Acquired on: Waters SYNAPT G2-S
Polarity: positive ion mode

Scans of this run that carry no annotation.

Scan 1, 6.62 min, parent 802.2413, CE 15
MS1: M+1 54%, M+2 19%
peak 160.120 25
peak 160.898 54
peak 184.072 75
peak 187.112 23
peak 271.241 60
peak 290.103 35
peak 357.670 36
peak 429.516 87
peak 434.754 64
peak 445.242 27
peak 452.257 53
peak 462.269 44
peak 533.242 43
peak 608.383 31
peak 611.458 26
peak 626.203 41
peak 658.582 30
peak 672.320 25
peak 703.685 26
peak 760.024 100
peak 768.983 30
peak 776.669 47

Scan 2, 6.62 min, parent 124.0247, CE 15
peak 124.087 100

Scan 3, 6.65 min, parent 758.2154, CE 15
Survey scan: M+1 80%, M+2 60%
peak 147.066 31
peak 149.045 11
peak 207.031 17
peak 221.084 33
peak 222.084 10
peak 266.998 10
peak 281.050 100
peak 282.049 26
peak 283.048 22
peak 326.964 20
peak 326.970 7
peak 341.016 45
peak 342.019 12
peak 355.069 23
peak 415.037 20
peak 416.036 10
peak 429.091 10
peak 430.088 10
peak 431.083 7
peak 503.104 18
peak 504.104 9
peak 758.220 15

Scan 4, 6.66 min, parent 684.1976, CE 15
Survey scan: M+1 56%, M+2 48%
peak 147.066 21
peak 207.028 7
peak 207.033 18
peak 208.034 12
peak 221.083 41
peak 222.084 8
peak 266.998 28
peak 268.001 10
peak 281.050 28
peak 282.048 8
peak 324.985 13
peak 341.016 100
peak 342.018 38
peak 343.014 10
peak 355.068 39
peak 356.067 13
peak 357.065 13
peak 400.984 9
peak 429.085 48
peak 430.089 23
peak 431.083 18
peak 684.197 19

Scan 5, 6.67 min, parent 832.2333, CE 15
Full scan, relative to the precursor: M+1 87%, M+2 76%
peak 147.066 11
peak 207.032 16
peak 221.084 35
peak 222.087 9
peak 266.997 25
peak 267.998 8
peak 281.050 67
peak 282.052 30
peak 283.048 10
peak 326.965 7
peak 341.015 15
peak 342.016 8
peak 343.016 8
peak 355.069 100
peak 356.070 33
peak 357.067 24
peak 400.975 5
peak 415.032 10
peak 429.088 7
peak 430.086 6
peak 832.223 8
peak 832.241 18

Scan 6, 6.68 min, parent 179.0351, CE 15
peak 100.110 14
peak 103.954 8
peak 105.953 10
peak 107.051 9
peak 120.983 100
peak 122.978 8
peak 125.107 19
peak 135.014 9
peak 136.024 18
peak 136.103 15
peak 138.115 16
peak 142.182 6
peak 165.105 6
peak 166.065 18
peak 166.145 36
peak 174.185 5

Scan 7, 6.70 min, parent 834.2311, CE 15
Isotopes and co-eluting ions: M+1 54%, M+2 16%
peak 147.065 13
peak 207.032 22
peak 221.083 48
peak 222.082 14
peak 267.000 23
peak 267.999 22
peak 268.989 14
peak 281.050 91
peak 282.051 43
peak 283.047 21
peak 341.017 19
peak 342.017 16
peak 343.013 16
peak 355.068 100
peak 356.066 54
peak 356.072 32
peak 357.063 40
peak 358.064 13
peak 415.037 12
peak 429.087 21
peak 761.172 13
peak 834.233 66

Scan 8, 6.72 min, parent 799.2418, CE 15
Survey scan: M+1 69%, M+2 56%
peak 133.085 41
peak 226.886 41
peak 298.176 52
peak 308.737 39
peak 313.989 51
peak 357.205 32
peak 383.250 44
peak 440.808 29
peak 443.975 51
peak 491.385 38
peak 556.953 29
peak 700.720 43
peak 702.832 100
peak 704.216 48
peak 705.792 71
peak 712.067 83
peak 738.432 42
peak 750.809 37
peak 754.359 54
peak 754.467 43
peak 763.187 34
peak 785.688 62

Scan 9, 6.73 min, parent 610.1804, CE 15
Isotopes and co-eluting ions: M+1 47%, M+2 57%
peak 147.067 22
peak 207.032 8
peak 221.084 57
peak 222.083 23
peak 239.094 10
peak 250.966 24
peak 265.014 9
peak 266.999 73
peak 267.997 32
peak 268.987 10
peak 281.051 60
peak 283.050 9
peak 326.962 10
peak 355.069 100
peak 357.060 10
peak 357.079 13
peak 400.977 15
peak 402.981 10
peak 415.035 8
peak 468.144 8
peak 543.242 9
peak 610.179 20

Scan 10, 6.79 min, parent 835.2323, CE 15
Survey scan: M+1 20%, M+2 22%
peak 133.922 15
peak 147.066 33
peak 207.032 15
peak 221.086 48
peak 222.085 23
peak 267.998 18
peak 268.996 21
peak 281.050 73
peak 282.049 20
peak 283.047 34
peak 304.357 18
peak 341.014 24
peak 343.011 16
peak 355.068 100
peak 356.068 39
peak 357.066 87
peak 358.065 25
peak 359.063 14
peak 417.032 17
peak 541.388 15
peak 577.263 18
peak 835.227 28

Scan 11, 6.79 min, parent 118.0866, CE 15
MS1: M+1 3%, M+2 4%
peak 118.088 100
peak 118.093 96

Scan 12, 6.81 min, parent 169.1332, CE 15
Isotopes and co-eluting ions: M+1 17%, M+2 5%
peak 127.022 41
peak 127.057 100
peak 151.090 23
peak 152.146 52
peak 169.129 48

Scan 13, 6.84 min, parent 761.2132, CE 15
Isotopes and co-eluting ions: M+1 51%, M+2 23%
peak 147.064 15
peak 207.034 24
peak 221.083 18
peak 222.083 16
peak 268.995 14
peak 281.050 100
peak 282.050 54
peak 283.047 43
peak 326.972 15
peak 327.957 13
peak 341.015 35
peak 342.010 12
peak 342.020 24
peak 343.014 41
peak 355.062 12
peak 415.036 17
peak 416.039 19
peak 429.084 18
peak 431.087 14
peak 505.099 14
peak 505.111 13
peak 761.216 29

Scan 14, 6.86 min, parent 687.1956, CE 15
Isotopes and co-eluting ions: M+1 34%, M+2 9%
peak 149.064 26
peak 207.031 28
peak 209.028 29
peak 221.084 27
peak 222.086 22
peak 223.078 31
peak 267.995 26
peak 268.995 52
peak 283.045 21
peak 341.016 100
peak 342.018 88
peak 343.014 91
peak 344.014 40
peak 355.062 18
peak 357.067 43
peak 400.142 22
peak 429.083 59
peak 430.086 31
peak 431.083 42
peak 431.097 26
peak 432.081 20
peak 687.203 38

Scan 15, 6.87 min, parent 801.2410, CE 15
peak 119.084 65
peak 133.087 69
peak 161.134 82
peak 184.070 100
peak 223.072 64
peak 233.095 51
peak 295.817 62
peak 410.959 84
peak 421.191 57
peak 476.391 53
peak 509.396 74
peak 517.388 48
peak 537.245 51
peak 563.060 52
peak 596.698 48
peak 629.730 52
peak 643.191 69
peak 703.308 51
peak 723.426 48
peak 774.650 53
peak 786.320 57
peak 787.447 64

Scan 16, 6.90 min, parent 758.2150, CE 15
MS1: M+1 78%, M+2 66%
peak 147.065 27
peak 149.044 7
peak 207.033 21
peak 221.083 29
peak 222.086 13
peak 266.999 12
peak 281.050 100
peak 282.049 23
peak 283.047 10
peak 299.060 9
peak 326.964 16
peak 341.016 54
peak 342.016 13
peak 343.014 9
peak 355.068 16
peak 356.069 6
peak 415.035 23
peak 429.086 13
peak 430.085 8
peak 503.104 19
peak 504.108 6
peak 758.220 15

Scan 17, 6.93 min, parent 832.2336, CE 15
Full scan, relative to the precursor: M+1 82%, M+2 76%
peak 147.066 14
peak 149.045 8
peak 207.032 17
peak 221.083 38
peak 222.084 9
peak 266.999 25
peak 267.998 5
peak 281.050 64
peak 282.051 19
peak 299.060 7
peak 326.968 8
peak 341.015 23
peak 342.017 9
peak 343.016 4
peak 355.068 100
peak 356.068 37
peak 357.067 18
peak 400.983 6
peak 415.033 9
peak 429.089 16
peak 430.087 6
peak 832.237 18

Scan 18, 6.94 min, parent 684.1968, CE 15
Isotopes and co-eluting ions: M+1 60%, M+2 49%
peak 147.066 8
peak 149.044 7
peak 207.030 26
peak 207.035 10
peak 221.086 35
peak 225.042 7
peak 266.997 17
peak 281.048 24
peak 324.986 10
peak 341.016 100
peak 342.017 30
peak 343.010 10
peak 343.018 13
peak 355.067 35
peak 355.077 7
peak 356.071 10
peak 360.030 7
peak 400.982 12
peak 429.087 67
peak 430.088 24
peak 431.084 17
peak 684.201 25

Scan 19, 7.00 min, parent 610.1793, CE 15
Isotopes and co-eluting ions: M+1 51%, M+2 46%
peak 147.065 26
peak 149.062 19
peak 221.084 36
peak 222.081 25
peak 248.988 12
peak 266.998 69
peak 267.009 12
peak 267.995 18
peak 281.050 55
peak 282.053 13
peak 311.298 12
peak 326.962 24
peak 327.964 14
peak 341.013 17
peak 355.067 100
peak 356.065 22
peak 356.075 21
peak 357.076 17
peak 400.978 19
peak 400.989 15
peak 583.589 15
peak 610.174 23

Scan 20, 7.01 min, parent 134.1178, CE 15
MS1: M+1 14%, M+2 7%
peak 107.061 51
peak 107.070 100

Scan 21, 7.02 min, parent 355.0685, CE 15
peak 105.069 34
peak 132.077 30
peak 137.056 30
peak 179.965 27
peak 191.077 38
peak 196.975 39
peak 200.043 23
peak 214.143 26
peak 222.938 43
peak 228.150 28
peak 234.171 34
peak 236.125 57
peak 238.161 64
peak 250.967 100
peak 262.159 26
peak 264.111 27
peak 266.997 82
peak 283.043 23
peak 308.111 25
peak 309.189 30
peak 321.320 31
peak 324.975 57

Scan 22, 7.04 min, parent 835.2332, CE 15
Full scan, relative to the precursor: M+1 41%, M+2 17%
peak 147.066 28
peak 207.033 19
peak 221.085 43
peak 222.084 32
peak 266.999 45
peak 267.998 19
peak 268.994 17
peak 281.049 80
peak 282.050 31
peak 283.044 22
peak 283.050 19
peak 324.984 13
peak 341.015 31
peak 342.018 22
peak 343.013 28
peak 355.068 100
peak 356.069 81
peak 357.067 91
peak 429.082 16
peak 445.498 15
peak 505.100 19
peak 835.232 28

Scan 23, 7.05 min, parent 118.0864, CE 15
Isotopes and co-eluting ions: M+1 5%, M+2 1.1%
peak 105.034 89
peak 115.836 50
peak 118.084 100
peak 118.088 93

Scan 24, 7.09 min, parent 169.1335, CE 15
peak 142.080 46
peak 153.140 50
peak 154.099 100
peak 158.073 33
peak 169.132 50

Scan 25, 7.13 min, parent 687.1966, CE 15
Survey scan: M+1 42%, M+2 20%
peak 207.032 55
peak 208.031 31
peak 223.079 47
peak 266.999 35
peak 282.051 23
peak 341.015 94
peak 341.021 54
peak 342.015 68
peak 343.013 100
peak 344.010 28
peak 344.019 25
peak 345.012 24
peak 355.069 51
peak 356.064 35
peak 357.068 53
peak 358.061 28
peak 402.980 23
peak 430.095 23
peak 431.073 25
peak 431.086 56
peak 504.495 23
peak 687.191 31

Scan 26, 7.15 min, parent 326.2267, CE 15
peak 105.069 33
peak 143.082 36
peak 152.065 47
peak 160.096 66
peak 175.908 35
peak 182.151 30
peak 186.223 100
peak 187.142 33
peak 193.096 32
peak 199.120 71
peak 205.174 40
peak 208.136 36
peak 223.931 30
peak 225.064 54
peak 233.035 79
peak 245.124 51
peak 249.157 38
peak 250.984 31
peak 266.998 31
peak 267.190 33
peak 294.246 46
peak 309.071 39

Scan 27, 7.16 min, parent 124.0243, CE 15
peak 100.541 100

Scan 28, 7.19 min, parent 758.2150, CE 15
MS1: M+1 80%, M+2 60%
peak 147.065 26
peak 149.045 13
peak 207.032 18
peak 221.083 26
peak 266.998 12
peak 281.050 100
peak 282.050 30
peak 283.047 12
peak 324.986 9
peak 326.963 18
peak 341.016 42
peak 342.016 16
peak 343.015 8
peak 355.068 17
peak 415.036 17
peak 416.037 11
peak 429.085 19
peak 430.088 9
peak 503.105 14
peak 504.104 9
peak 758.206 10
peak 758.219 13

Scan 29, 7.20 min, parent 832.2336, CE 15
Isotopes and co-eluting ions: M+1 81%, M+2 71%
peak 147.066 18
peak 149.046 7
peak 207.032 18
peak 221.084 49
peak 222.083 8
peak 266.997 34
peak 281.050 67
peak 282.051 23
peak 283.046 9
peak 326.966 8
peak 341.017 25
peak 342.015 13
peak 355.068 100
peak 356.069 30
peak 357.066 24
peak 400.981 12
peak 415.035 18
peak 416.036 7
peak 429.085 7
peak 430.086 8
peak 503.105 7
peak 832.232 32

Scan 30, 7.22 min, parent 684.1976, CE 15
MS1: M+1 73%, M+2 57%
peak 147.065 21
peak 149.046 7
peak 207.032 26
peak 221.084 26
peak 222.083 4
peak 225.042 12
peak 266.997 29
peak 267.995 6
peak 281.050 22
peak 324.986 22
peak 341.015 100
peak 342.014 30
peak 343.014 18
peak 355.069 28
peak 356.069 14
peak 357.067 6
peak 400.981 19
peak 402.980 4
peak 429.087 57
peak 430.086 17
peak 431.083 23
peak 684.198 23
